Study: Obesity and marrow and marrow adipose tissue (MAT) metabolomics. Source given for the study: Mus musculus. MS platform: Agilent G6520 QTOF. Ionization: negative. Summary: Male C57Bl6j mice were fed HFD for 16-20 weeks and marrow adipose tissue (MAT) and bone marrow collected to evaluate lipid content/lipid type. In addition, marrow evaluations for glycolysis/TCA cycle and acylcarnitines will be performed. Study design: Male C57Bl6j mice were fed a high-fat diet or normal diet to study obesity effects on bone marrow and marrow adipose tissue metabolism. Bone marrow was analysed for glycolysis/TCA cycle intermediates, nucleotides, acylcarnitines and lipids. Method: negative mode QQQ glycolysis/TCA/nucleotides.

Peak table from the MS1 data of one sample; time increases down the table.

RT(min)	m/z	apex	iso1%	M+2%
6.00	276.937	9.0e2	-	-
6.02	275.110	1.1e3	-	-
6.04	250.043	1.3e3	-	-
6.04	335.906	8.9e2	-	-
6.05	325.187	1.1e3	-	-
6.09	290.910	8.9e2	-	-
6.09	472.245	7.7e2	-	-
6.10	193.056	1.5e3	-	-
6.10	241.220	1.1e3	-	-
6.10	289.915	9.9e2	-	-
6.10	317.095	8.7e2	-	-
6.14	529.286	8.7e2	-	-
6.15	389.125	8.9e2	-	-
6.15	360.144	8.4e2	-	-
6.17	515.279	8.9e2	-	-
6.18	327.021	1.8e3	-	-
6.18	517.273	7.6e2	-	-
6.22	265.150	9.6e2	-	-
6.22	280.985	8.3e2	-	-
6.23	253.018	1.1e3	-	-
6.25	372.138	8.8e2	-	-
6.27	164.839	9.6e2	-	-
6.28	115.042	1.1e3	-	-
6.30	276.054	1.5e3	-	-
6.30	211.934	1.3e3	-	-
6.30	289.912	1.1e3	-	-
6.30	489.279	1.0e3	-	-
6.30	486.255	9.2e2	-	-
6.30	389.130	8.9e2	-	-
6.30	587.350	8.5e2	-	-
6.30	317.100	8.2e2	-	-
6.30	272.889	8.1e2	-	-
6.32	356.998	1.8e3	-	-
6.33	388.136	1.3e3	-	-
6.33	396.869	1.0e3	-	-
6.33	293.181	7.9e2	-	-
6.33	390.132	7.6e2	-	-
6.35	297.031	1.3e3	-	-
6.35	311.912	1.3e3	-	-
6.35	470.258	1.2e3	39	72
6.35	529.293	1.1e3	-	-
6.35	326.025	9.7e2	-	-
6.37	317.094	1.1e3	-	-
6.37	304.065	1.1e3	-	-
6.37	515.286	9.8e2	-	-
6.37	262.063	8.4e2	-	-
6.38	331.105	1.8e3	-	-
6.38	212.933	1.2e3	-	-
6.38	365.035	1.2e3	-	-
6.38	472.247	1.0e3	-	-
6.38	389.023	8.7e2	-	-
6.38	195.036	8.3e2	-	-
6.40	250.043	1.8e3	-	-
6.40	311.171	1.3e3	-	-
6.40	268.905	1.2e3	-	-
6.40	503.274	1.0e3	-	-
6.40	488.268	8.5e2	-	-
6.42	347.091	1.6e3	-	-
6.42	487.284	1.6e3	-	-
6.42	259.924	9.5e2	-	-
6.43	330.978	1.3e3	-	-
6.43	331.099	1.2e3	-	-
6.43	276.935	1.1e3	-	-
6.43	198.957	1.0e3	-	-
6.43	389.123	9.9e2	-	-
6.43	346.098	9.4e2	-	-
6.43	318.069	8.7e2	-	-
6.47	257.929	1.4e3	-	-
6.47	325.186	1.0e3	-	-
6.47	251.039	8.3e2	-	-
6.48	250.983	1.5e3	-	-
6.52	195.037	9.0e2	-	-
6.57	461.271	9.0e2	-	-
6.58	325.182	8.3e2	-	-
6.60	313.911	9.1e2	-	-
6.62	288.073	1.2e3	-	-
6.62	290.911	9.1e2	-	-
6.63	331.101	1.2e3	-	-
6.63	529.295	7.9e2	-	-
6.65	253.016	9.9e2	-	-
6.65	529.287	8.1e2	-	-
6.70	318.064	7.9e2	-	-
6.70	415.178	7.9e2	-	-
6.72	327.022	1.7e3	-	-
6.73	230.989	9.7e2	-	-
6.77	272.887	1.2e3	-	-
6.77	366.890	1.1e3	-	-
6.77	265.152	7.8e2	-	-
6.78	486.252	8.8e2	-	-
6.80	177.043	1.2e3	-	-
6.80	253.220	9.3e2	-	-
6.80	529.290	8.1e2	-	-
6.81	330.976	1.1e3	-	-
6.85	280.985	1.1e3	-	-
6.85	259.924	8.4e2	-	-
6.86	288.073	1.3e3	-	-
6.88	489.280	1.1e3	-	-
6.90	297.031	1.0e3	-	-
6.90	503.275	8.2e2	-	-
6.93	291.100	9.2e2	-	-
6.96	290.910	9.4e2	-	-
6.98	500.260	8.1e2	-	-
6.98	318.070	7.9e2	-	-
6.98	325.183	7.6e2	-	-
7.01	341.036	1.2e3	-	-
7.03	263.060	1.6e3	-	-
7.03	198.958	8.6e2	-	-
7.03	269.250	7.8e2	-	-
7.05	372.139	9.3e2	-	-
7.05	501.266	8.4e2	-	-
7.10	347.093	1.1e3	-	-
7.13	263.056	1.5e3	-	-
7.13	331.103	1.3e3	-	-
7.13	230.987	1.0e3	-	-
7.13	313.911	8.7e2	-	-
7.15	230.990	9.3e2	-	-
7.16	195.036	9.4e2	-	-
7.18	253.012	9.4e2	-	-
7.18	461.272	8.0e2	-	-
7.21	262.069	7.6e2	-	-
7.23	272.889	8.1e2	-	-
7.25	337.901	8.9e2	-	-
7.25	502.260	7.7e2	-	-
7.26	330.978	1.2e3	-	-
7.28	289.911	1.2e3	-	-
7.28	311.913	1.1e3	-	-
7.28	326.022	9.2e2	-	-
7.28	341.039	9.2e2	-	-
7.28	212.930	8.5e2	-	-
7.30	253.019	9.6e2	-	-
7.30	501.261	8.9e2	-	-
7.31	437.094	9.9e2	-	-
7.35	128.035	1.5e3	-	-
7.35	489.276	8.4e2	-	-
7.38	330.973	1.3e3	-	-
7.41	177.042	1.4e3	-	-
7.41	311.175	8.0e2	-	-
7.43	388.135	1.4e3	-	-
7.46	389.121	1.1e3	-	-
7.48	263.057	1.4e3	-	-
7.49	297.033	9.8e2	-	-
7.53	198.958	8.8e2	-	-
7.54	486.254	8.4e2	-	-
7.56	318.070	8.4e2	-	-
7.58	180.993	1.1e3	-	-
7.59	313.911	8.4e2	-	-
7.61	330.089	7.6e2	-	-
7.63	164.839	1.1e3	-	-
7.63	269.249	8.1e2	-	-
7.64	347.090	1.7e3	-	-
7.64	233.002	1.6e3	-	-
7.64	310.907	1.1e3	-	-
7.66	366.887	9.2e2	-	-
7.68	157.125	1.0e3	-	-
7.68	325.189	8.1e2	-	-
7.68	502.255	7.6e2	-	-
7.69	253.015	9.2e2	-	-
7.71	390.130	8.0e2	-	-
7.73	225.080	7.6e2	-	-
7.74	275.109	1.2e3	-	-
7.76	152.939	7.6e2	-	-
7.78	250.983	1.4e3	-	-
7.78	489.278	8.6e2	-	-
7.79	297.032	8.9e2	-	-
7.79	275.104	8.6e2	-	-
7.83	317.093	1.0e3	-	-
7.83	340.039	8.1e2	-	-
7.84	265.151	8.8e2	-	-
7.89	253.219	9.3e2	-	-
7.93	326.026	1.0e3	-	-
7.93	253.019	8.8e2	-	-
7.96	275.108	1.1e3	-	-
7.96	269.252	7.7e2	-	-
7.98	174.955	1.4e3	-	-
7.99	250.044	1.3e3	-	-
7.99	389.120	1.1e3	-	-
8.01	157.125	8.9e2	-	-
8.04	253.220	8.3e2	-	-
8.08	304.065	1.4e3	-	-
8.08	262.069	8.8e2	-	-
8.08	176.984	7.7e2	-	-
8.09	331.101	1.3e3	-	-
8.11	311.172	8.1e2	-	-
8.14	230.988	1.0e3	-	-
8.16	241.219	1.4e3	-	-
8.17	289.096	8.1e2	-	-
8.17	257.928	8.0e2	-	-
8.19	486.254	1.0e3	-	-
8.19	211.934	9.7e2	-	-
8.21	250.982	1.4e3	-	-
8.21	470.261	9.0e2	-	-
8.21	270.800	8.8e2	-	-
8.21	297.035	8.0e2	-	-
8.24	332.919	8.0e2	-	-
8.26	487.283	1.6e3	-	-
8.27	269.253	7.8e2	-	-
8.29	176.985	9.3e2	-	-
8.31	289.911	8.4e2	-	-
8.32	209.069	1.2e3	-	-
8.32	280.987	9.5e2	-	-
